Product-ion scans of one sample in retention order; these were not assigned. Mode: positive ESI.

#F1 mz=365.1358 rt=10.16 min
365.1354:999 226.9510:192 158.9636:164 90.9761:141 363.2489:28 227.9525:15 243.0992:14 162.9947:11 298.9848:8 184.8943:8 362.2073:8 296.9056:7 186.8365:7 301.9896:7

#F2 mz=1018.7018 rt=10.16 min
1018.7038:999 226.9516:181 988.6793:62 362.9273:61 995.6867:60 995.1781:51 744.8475:47 990.2084:47 1016.7234:45 990.7131:45 1017.1554:43 989.6675:41 1016.0305:41 990.1757:40

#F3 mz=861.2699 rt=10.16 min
861.2632:999 226.9505:349 859.2759:116 158.9651:102 859.5803:102 842.2494:84 487.3262:77 556.8766:75 858.5881:64 818.5585:61 561.3561:58 521.3691:56 856.8972:56 842.9274:55

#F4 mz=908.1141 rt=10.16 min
908.1175:999 226.9501:804 362.9268:439 430.9137:258 634.8673:240 158.9659:161 861.2549:130 702.8743:127 903.6067:124 566.8845:122 498.9009:121 863.5706:111 90.9766:105 884.6165:105

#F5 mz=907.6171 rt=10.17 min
907.6144:999 226.9501:909 362.9258:310 430.9157:255 770.8557:186 158.9647:185 498.8990:145 566.8766:134 905.1457:129 885.1254:114 702.8561:109 905.6357:99 905.3070:94 634.8596:92

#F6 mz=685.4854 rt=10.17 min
158.9634:999 226.9529:835 117.0960:741 87.0446:718 325.2115:562 389.2528:531 467.3050:468 668.1249:437 197.1196:429 101.0964:421 183.0632:382 683.9573:382 505.3113:367 621.4196:367

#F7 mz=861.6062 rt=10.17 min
861.6024:999 226.9539:285 858.5906:211 841.9020:152 842.2463:128 858.0746:114 158.9640:109 842.5947:90 859.5698:82 840.4875:80 847.3713:77 218.9176:75 859.2851:75 362.9285:73

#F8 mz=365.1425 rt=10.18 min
226.9518:999 158.9632:899 90.9760:794 162.9988:102 363.2416:94 243.0975:93 226.8824:65 227.9582:60 363.0146:49 158.8392:46 134.9999:42 184.8902:39 129.9880:35 91.9793:34

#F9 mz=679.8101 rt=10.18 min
365.1360:999 677.4081:924 677.1212:484 677.4735:439 366.1376:329 226.9497:319 337.1047:282 676.7950:263 677.7785:219 117.0893:169 200.9518:165 677.3443:136 158.9611:130 678.1169:125

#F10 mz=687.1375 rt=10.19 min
687.1368:999 685.4338:144 226.9530:24 667.7905:23 87.0451:20 667.4529:18 685.1591:18 668.1294:14 409.2689:13 684.4418:13 175.1319:12 325.2151:11 685.6068:10 215.1409:10

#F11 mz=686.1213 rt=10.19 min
686.1228:999 226.9550:76 667.7841:68 684.4556:62 679.4642:55 563.3757:45 447.9071:43 667.4569:43 325.2261:37 602.6512:36 186.1250:32 667.1025:30 313.1993:30 680.4487:29

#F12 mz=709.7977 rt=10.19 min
686.8025:999 687.1386:709 687.4735:578 687.8024:364 686.1222:353 686.4573:285 365.1340:254 707.4635:165 706.4904:130 226.9512:119 336.9306:114 365.0963:105 706.4403:101 699.5997:94

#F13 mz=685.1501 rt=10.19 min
226.9542:999 683.4509:437 87.0442:376 447.2983:368 681.4717:368 117.0889:356 81.0328:352 447.9034:352 215.1396:323 685.1409:323 667.7816:287 666.7916:243 545.3624:234 554.8696:234

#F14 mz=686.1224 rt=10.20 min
686.1228:999 87.0433:95 684.4720:87 226.9541:81 99.0801:56 325.2215:51 679.4766:48 332.2165:43 329.1955:36 662.6586:35 683.4420:35 684.1013:35 438.2896:33 447.2974:32

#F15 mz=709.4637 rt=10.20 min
687.1370:999 687.4744:628 686.8055:620 687.7959:356 686.1248:309 365.1351:234 707.5001:177 688.1436:164 226.9498:142 686.4590:134 158.9633:111 706.1508:88 366.1349:76 707.1649:71

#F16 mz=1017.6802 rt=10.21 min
1017.6882:999 226.9546:135 995.1823:99 994.6953:97 1015.7092:69 81.0339:42 158.9635:38 996.1801:35 430.9206:32 981.6801:31 1015.2035:31 1013.4067:29 989.6506:29 1009.8309:29

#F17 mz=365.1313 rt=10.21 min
365.1365:999 226.9524:202 90.9769:152 158.9628:120 363.2389:22 91.9811:14 227.9565:13 243.0995:9 158.9290:9 226.9111:9 298.7459:8 363.1783:8 198.9928:8 298.0262:6

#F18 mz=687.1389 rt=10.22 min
687.1381:999 685.4377:107 685.1520:20 87.0436:16 117.0936:11 684.8168:11 447.2907:11 683.4524:11 667.7976:10 247.8288:10 226.9527:8 267.1764:8 684.4629:7 684.7628:7

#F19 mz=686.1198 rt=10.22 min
686.1235:999 683.4510:54 670.7900:53 389.2537:37 447.2964:37 599.7200:33 496.3302:33 505.3305:32 87.0458:32 235.1549:32 684.4615:32 247.8279:31 642.9081:31 667.7856:31

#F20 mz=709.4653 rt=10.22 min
687.1392:999 686.8026:958 687.4751:941 687.8140:394 686.4597:348 365.1345:307 686.1306:184 707.4855:124 706.4824:118 226.9528:115 705.8054:112 706.1435:108 688.1363:92 685.9303:82

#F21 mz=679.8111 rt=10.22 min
365.1350:999 677.4100:802 337.1061:688 677.1185:451 366.1413:317 676.7853:317 677.4572:313 226.9499:221 632.4106:187 331.2258:160 273.1858:154 87.0445:144 438.2979:136 676.4606:126

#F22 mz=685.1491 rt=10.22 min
117.0915:999 685.1477:837 158.9643:698 683.4368:661 671.1336:639 505.3472:610 467.3160:573 670.7722:522 186.1231:441 641.4384:433 681.4717:433 305.8701:426 313.2000:426 683.1407:426

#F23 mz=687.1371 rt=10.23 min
687.1387:999 685.4362:458 684.4641:15 685.1504:11

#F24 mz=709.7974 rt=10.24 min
686.8015:999 687.1390:872 687.4680:586 687.8099:370 686.4502:241 365.1393:193 686.1099:165 688.1447:160 226.9515:141 707.4901:90 695.2268:80 687.4134:66 706.4719:60 706.1303:57

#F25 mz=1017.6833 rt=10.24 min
1017.6801:999 226.9514:139 994.6760:97 995.6901:89 1015.2077:81 995.1823:65 1015.6931:52 158.9623:43 216.9218:36 1015.7722:35 971.6753:28 989.6929:28 430.9075:27 685.4286:26

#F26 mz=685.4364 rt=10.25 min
685.4366:999 684.4695:8 685.8112:8 685.1530:7

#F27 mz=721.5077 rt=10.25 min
685.4363:999 686.4447:135 721.5048:117 495.2697:47 663.4523:43 439.2012:25 607.3879:25 226.9507:24 551.3274:22 158.9645:21 664.4648:21

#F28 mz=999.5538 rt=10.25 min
337.1045:999 685.4377:188 338.1070:186 686.4352:65 226.9517:47 339.1105:28

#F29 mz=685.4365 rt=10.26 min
685.4370:999 685.8145:6

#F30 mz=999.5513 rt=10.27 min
337.1056:999 685.4320:166 338.1076:152 686.4391:62 226.9490:26 339.1148:24

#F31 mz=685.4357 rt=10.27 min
685.4352:999

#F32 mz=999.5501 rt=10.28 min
337.1041:999 338.1076:159 685.4311:140 686.4371:70 226.9521:45 339.1090:28

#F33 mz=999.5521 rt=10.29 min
337.1044:999 685.4362:222 338.1087:222 686.4383:62 226.9525:42 339.1094:36

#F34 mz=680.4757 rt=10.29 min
365.1328:999 663.4536:675 337.1049:552 677.4012:536 551.3239:472 607.3876:376 226.9486:349 267.1784:338 678.4132:319 495.2704:317 81.0339:276 664.4772:244 505.3363:240 366.1379:237

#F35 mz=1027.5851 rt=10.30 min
365.1361:999 226.9513:174 366.1408:145 685.4290:109 1025.6595:86 362.2432:54 686.4323:51 1025.7125:46 362.9297:44 158.9613:31 367.1419:22 989.6689:21 367.1099:20

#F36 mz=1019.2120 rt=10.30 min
1019.2122:999 1017.6825:336 226.9497:49 1016.2335:39 1015.7167:26 1015.2150:18 995.1796:17 994.6709:16 1016.7402:15 994.7090:15 989.1818:14 1017.2419:14 362.9237:13 355.2806:12

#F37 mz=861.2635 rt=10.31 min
861.2651:999 857.6676:220 226.9519:149 858.6759:102 859.6113:77 859.6664:68 201.0728:56 158.9612:49 841.9401:47 365.1342:43 857.1167:40 859.3984:39 352.8956:35 856.8054:30

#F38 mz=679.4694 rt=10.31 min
365.1350:999 677.4094:988 337.1042:601 663.4531:532 226.9499:506 366.1373:364 467.8087:341 447.2916:330 607.3939:291 551.3184:258 273.1914:255 468.3145:246 380.2415:232 583.4008:232

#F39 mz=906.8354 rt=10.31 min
226.9503:999 245.0960:284 903.1072:201 566.8911:195 430.9091:194 158.9633:183 362.9248:168 902.6950:162 903.6336:155 702.8732:135 243.2862:129 904.7324:128 498.9072:117 634.8714:109

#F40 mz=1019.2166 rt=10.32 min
1019.2076:999 1017.6786:236 226.9494:52 1016.7369:31 1016.2257:23 994.6882:20 1017.2524:16 1017.2344:14 216.9223:11 995.6767:11 362.9361:11 389.2526:11 1015.7677:11 995.1630:10

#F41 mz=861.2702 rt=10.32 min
861.2639:999 857.6735:209 858.6651:118 226.9520:92 859.6197:57 859.6810:49 218.9256:48 859.5776:45 362.9319:42 802.8630:42 858.5943:34 503.3094:30 687.1385:28 802.2131:28

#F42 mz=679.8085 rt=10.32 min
365.1337:999 677.4099:716 226.9511:538 337.1028:532 663.4575:287 305.8703:281 551.3273:228 366.1416:218 338.1093:183 175.1330:174 157.1235:172 389.2465:172 99.0786:164 554.3743:162

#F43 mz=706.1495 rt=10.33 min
226.9513:999 686.8016:979 687.1364:810 430.9156:551 706.1467:523 687.4711:357 158.9649:278 365.1348:180 362.9312:171 687.8009:135 294.9414:78 703.8284:74 704.4712:72 90.9770:71

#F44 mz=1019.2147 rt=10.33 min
1019.2097:999 1017.6865:141 226.9522:50 1016.7377:38 994.6891:18 1016.2352:17 430.9094:16 1015.1786:14 1015.7064:13 1017.2090:13 995.6760:13 1017.5858:12 1016.6104:11 995.1941:11

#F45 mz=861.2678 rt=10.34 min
861.2629:999 857.6725:189 858.6744:141 226.9509:133 858.5825:72 859.2866:55 859.6664:51 858.6263:46 859.6221:39 859.0804:37 99.0801:31 857.9087:31 430.9323:31 844.7770:31

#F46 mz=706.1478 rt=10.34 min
226.9505:999 686.8066:867 706.1446:719 687.1386:652 430.9121:599 687.4729:528 362.9265:274 158.9638:262 687.7986:171 704.4602:138 365.1358:134 688.1469:107 498.8974:90 686.1318:87

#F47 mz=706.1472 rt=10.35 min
686.8065:999 226.9529:903 687.4778:731 706.1443:710 687.1366:671 430.9149:558 362.9283:347 158.9640:274 365.1342:142 90.9768:134 687.8206:134 704.4744:125 688.1486:86 566.8965:83

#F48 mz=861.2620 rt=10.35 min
861.2651:999 857.6807:181 226.9512:177 858.6735:174 859.6637:89 158.9653:45 858.0972:39 858.6066:37 853.9339:36 554.3763:34 802.5412:34 841.9215:34 859.5373:30 525.3515:28

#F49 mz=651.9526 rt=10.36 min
337.1066:999 651.9457:527 338.1099:229 226.9540:170 649.4178:100 447.9011:83 650.4315:69 158.9632:66 633.5500:65 258.9174:62 648.4720:61 243.9437:58 628.7625:57 339.1077:49

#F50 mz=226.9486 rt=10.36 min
90.9769:999 158.9635:358

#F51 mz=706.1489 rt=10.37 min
706.1495:999 226.9520:945 687.1400:740 430.9147:594 686.8052:577 158.9633:351 687.4711:340 365.1373:275 362.9233:245 90.9776:202 704.4667:160 498.9042:135 687.8087:96 669.4291:79

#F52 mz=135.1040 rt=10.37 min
135.1046:999 121.0887:93 123.9620:69 123.9998:44 119.0688:41 79.0679:36 106.0660:32 121.0597:30 110.0132:29

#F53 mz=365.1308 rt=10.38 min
365.1353:999 90.9770:213 158.9643:178 226.9518:171 243.0998:38 363.2459:33 363.2144:27 161.0184:18 184.9786:13 250.1509:12 160.9625:11 183.1867:11 159.9680:9 227.9581:9

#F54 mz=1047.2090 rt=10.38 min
1047.2068:999 226.9501:470 1023.7024:129 430.9142:118 362.9180:114 158.9642:110 1018.7048:104 770.8538:86 1024.2203:86 1019.6929:76 1018.1766:67 230.9783:60 1045.2156:60 200.9485:58

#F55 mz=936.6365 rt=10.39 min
226.9514:999 936.6388:413 362.9265:222 430.9088:210 158.9645:169 932.1320:145 902.0944:115 273.0962:102 634.8675:86 913.6373:84 566.8729:77 781.3473:77 914.1475:77 934.6957:77

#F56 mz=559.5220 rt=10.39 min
559.5188:999 226.9595:58 457.2778:54 364.3565:36 515.3331:35 245.0831:30 291.1566:29 516.3511:29 219.1185:28 294.9477:28 352.8922:28 278.2198:27 216.9224:25 337.1039:25

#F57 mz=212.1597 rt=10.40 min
130.0864:999 170.1868:50 131.0872:46 124.1122:34 142.0858:26 123.1165:23

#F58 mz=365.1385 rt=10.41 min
365.1361:999 226.9512:242 90.9768:206 158.9643:166 227.9540:18 363.2469:17 184.8863:13 228.9490:12 363.2095:11 129.9877:10 163.0229:10 90.8835:10 92.9866:9 294.9377:9

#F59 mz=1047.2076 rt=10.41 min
1047.2063:999 226.9515:239 430.9164:124 362.9224:68 158.9607:54 1024.2032:54 498.8933:52 702.8743:49 363.9350:35 770.8518:34 1010.2101:33 1024.6976:32 1019.6955:30 1043.6858:30

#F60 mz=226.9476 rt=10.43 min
90.9769:999 158.9631:326 184.2065:28 159.9659:27

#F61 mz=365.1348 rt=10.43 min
365.1360:999 226.9517:262 90.9769:175 158.9630:142 363.2436:30 158.9379:20 159.9666:16 227.9653:16 226.9145:13 298.9761:11 160.9664:11 129.9829:9 175.0328:7 225.8296:7

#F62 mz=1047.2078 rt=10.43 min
1047.2095:999 226.9537:326 1023.6971:110 430.9160:106 158.9628:102 1044.2158:97 1024.2081:91 1018.1960:66 362.9260:59 1018.7014:43 1025.1804:41 770.8729:36 1001.1758:36 647.9045:33

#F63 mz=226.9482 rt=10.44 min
90.9763:999 158.9631:353 184.2046:29 144.1040:26

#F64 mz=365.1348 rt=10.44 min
365.1355:999 90.9768:196 226.9515:176 158.9636:167 363.2448:27 243.1017:16 324.0369:13 162.9951:12 91.9778:9 230.9818:9 329.0392:9 293.0549:8 227.9469:8 161.0206:7

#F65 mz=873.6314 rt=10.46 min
559.5148:999 560.5168:310 226.9496:181 430.9083:74 561.5240:55 337.1011:46 870.5803:45 158.9650:43 362.9184:41 498.8982:40 294.9410:34 870.9232:34 566.8779:31 849.5668:25

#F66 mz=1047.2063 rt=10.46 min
1047.2010:999 226.9507:231 1023.6901:90 362.9261:87 430.9140:73 1044.2561:60 1044.7327:46 1025.1971:45 158.9661:42 1045.2479:42 1044.6195:40 906.8171:32 498.8988:30 383.1841:30

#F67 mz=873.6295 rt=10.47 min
559.5164:999 560.5218:448 226.9501:167 561.5249:106 337.1005:73 430.9162:69 566.8909:46 849.5787:32 294.9445:27 870.2598:23 560.4369:23 158.9654:21 821.5366:21

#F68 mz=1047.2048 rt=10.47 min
1047.2047:999 226.9512:253 362.9235:110 1023.7137:76 430.9195:74 1024.2052:63 1045.2183:55 158.9626:54 498.9018:50 294.9395:47 1018.7021:44 227.9530:38 90.9762:32 702.8880:29

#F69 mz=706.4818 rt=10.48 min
706.4836:999 226.9500:78 430.9139:45 362.9230:35 365.1389:30 704.4895:25 704.8224:23 158.9659:21 704.9725:17 704.1447:15 703.8083:14 687.1370:14 690.1307:13 431.9163:13

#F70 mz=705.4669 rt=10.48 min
705.4659:999 226.9501:586 430.9128:247 158.9635:130 362.9300:101 365.1309:92 87.0444:60 294.9375:56 227.9532:44 498.9124:41 703.8092:32 365.0952:27 690.1360:27 699.1621:26

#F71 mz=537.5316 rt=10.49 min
282.2793:999 537.5328:440 281.2950:197 283.2809:150 299.3047:135 226.9473:57 200.9483:31 301.3150:26 129.9889:22

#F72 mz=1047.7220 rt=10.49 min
1047.7159:999 226.9499:167 1024.2017:102 1044.2268:73 1045.2588:59 1044.7334:53 1046.1743:45 430.9081:40 294.9439:36 362.9279:33 364.9084:28 1025.1885:27 1018.7134:26 770.8480:25

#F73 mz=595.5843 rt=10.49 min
226.9525:999 158.9632:447 362.9260:294 90.9773:197 593.3447:158 184.9798:155 184.8844:100 460.8750:97 430.9162:92 125.0899:89 262.1315:89 420.8958:89 243.1797:76 252.8724:76

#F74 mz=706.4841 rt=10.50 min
706.4827:999 226.9498:58 430.9126:40 362.9224:27 365.1330:26 704.4740:24 704.8226:20 158.9622:18 498.9000:15 325.2129:13 186.1243:11 704.1552:11 563.3766:9 271.1453:9

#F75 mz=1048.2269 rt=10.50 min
1048.2283:999 1046.7035:773 226.9535:180 1024.1980:69 1023.6996:43 362.9251:36 1045.2341:34 430.9136:34 1044.7094:30 1024.6946:26 228.9027:26 447.9046:24 498.8987:21 559.5145:21

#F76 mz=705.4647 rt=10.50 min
705.4664:999 226.9496:832 430.9125:417 362.9216:184 158.9650:144 498.8970:70 566.8869:68 365.1333:61 227.9546:54 703.8147:54 621.4133:51 679.4595:49 389.2485:47 445.2740:45

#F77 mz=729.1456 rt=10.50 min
706.4850:999 685.4371:964 706.1467:941 686.4423:639 706.8201:512 705.7958:326 727.4650:315 226.9505:191 705.4752:124 725.8187:117 707.1609:115 687.4421:93 707.5130:89 726.4821:76

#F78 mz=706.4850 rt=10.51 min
706.4845:999 226.9508:56 430.9122:35 365.1375:22 362.9291:20 704.8383:16 158.9653:16 704.4810:15 704.1519:15 431.9183:11 498.9069:10 686.8043:10 99.0790:10 603.4211:9

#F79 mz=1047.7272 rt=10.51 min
1047.7190:999 226.9522:104 1024.2130:65 1044.2350:52 1024.7156:51 362.9164:35 498.9107:34 1023.7066:33 1045.7452:31 1045.2236:29 430.9076:27 87.0447:27 298.9718:25 337.1058:24

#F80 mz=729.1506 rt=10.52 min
706.1469:999 706.4858:990 685.4380:938 706.8187:628 686.4413:463 727.4741:289 705.4683:284 705.8036:276 707.1533:251 707.4868:236 226.9522:170 687.4440:118 158.9627:100 725.1525:87

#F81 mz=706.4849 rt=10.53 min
706.4835:999 226.9507:58 430.9111:39 158.9642:29 362.9230:24 704.8339:17 704.4683:13 365.1382:13 305.8742:11 603.4041:10 704.9659:9 704.1628:9 432.9211:7 429.2804:7

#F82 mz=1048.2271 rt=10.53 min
1048.2283:999 1046.7054:421 226.9516:81 1045.7574:30 430.9093:26 1018.7050:24 1044.7280:23 472.8959:22 383.2756:22 1046.2306:21 995.3881:19 1023.7192:19 1037.0825:19 320.8542:18

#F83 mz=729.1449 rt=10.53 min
706.4828:999 685.4334:784 706.1519:640 707.1534:313 686.4446:260 706.8224:244 705.8081:203 727.4813:157 226.9484:120 725.5925:114 725.4776:105 705.4692:98 707.4908:89 725.1520:76

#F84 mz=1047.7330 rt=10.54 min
1047.7262:999 226.9503:127 362.9214:61 158.9637:35 1045.2396:35 1024.2045:31 1045.7682:29 337.1028:27 87.0435:25 430.9051:24 621.4179:23 1023.7047:22 1025.2037:21 231.0958:20

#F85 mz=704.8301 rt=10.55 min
226.9512:999 430.9155:480 158.9632:318 704.8360:237 365.1344:228 90.9765:206 362.9232:204 498.9013:89 691.1375:75 244.1682:74 305.8716:70 447.2776:67 505.3366:67 702.6356:57

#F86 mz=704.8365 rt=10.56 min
226.9505:999 430.9181:405 362.9273:252 158.9649:241 566.8892:133 365.1378:102 380.2490:91 496.3365:80 294.9379:72 634.8790:67 702.3954:62 438.8061:61 525.3508:60 654.4223:59

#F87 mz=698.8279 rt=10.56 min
226.9524:999 158.9642:426 430.9178:410 498.9006:204 362.9265:180 248.1661:157 696.4803:143 496.8340:134 409.2682:117 117.0912:112 496.3291:107 505.3336:107 447.2949:98 467.3055:93

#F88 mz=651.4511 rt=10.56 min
337.1046:999 651.4483:375 338.1101:206 226.9514:176 649.4419:157 648.4294:154 158.9636:98 648.0961:78 447.9002:73 311.9294:71 337.0574:69 648.7745:60 515.9023:53 637.3491:53

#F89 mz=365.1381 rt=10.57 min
365.1364:999 226.9521:190 158.9638:173 90.9772:163 363.2459:36 227.9547:35 159.9673:23 162.9983:20 243.1044:15 363.1642:15 273.9994:12 318.0696:12 324.3817:12 228.9551:11

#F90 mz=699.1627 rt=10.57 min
226.9517:999 430.9116:374 158.9622:293 498.9010:219 362.9276:213 680.7171:178 496.8362:166 409.2701:150 447.2960:135 566.8888:132 697.1406:130 325.2219:120 438.2941:102 186.1246:99

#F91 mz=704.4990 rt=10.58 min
226.9525:999 430.9132:515 362.9291:208 704.4922:197 158.9660:129 365.1364:110 566.8909:109 498.9014:85 99.0805:82 294.9472:67 117.0917:63 409.2656:63 496.3333:62 680.4664:62

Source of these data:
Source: Homo sapiens
Acquired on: maXis
Material: feces
Dataset: Danone fermentation study
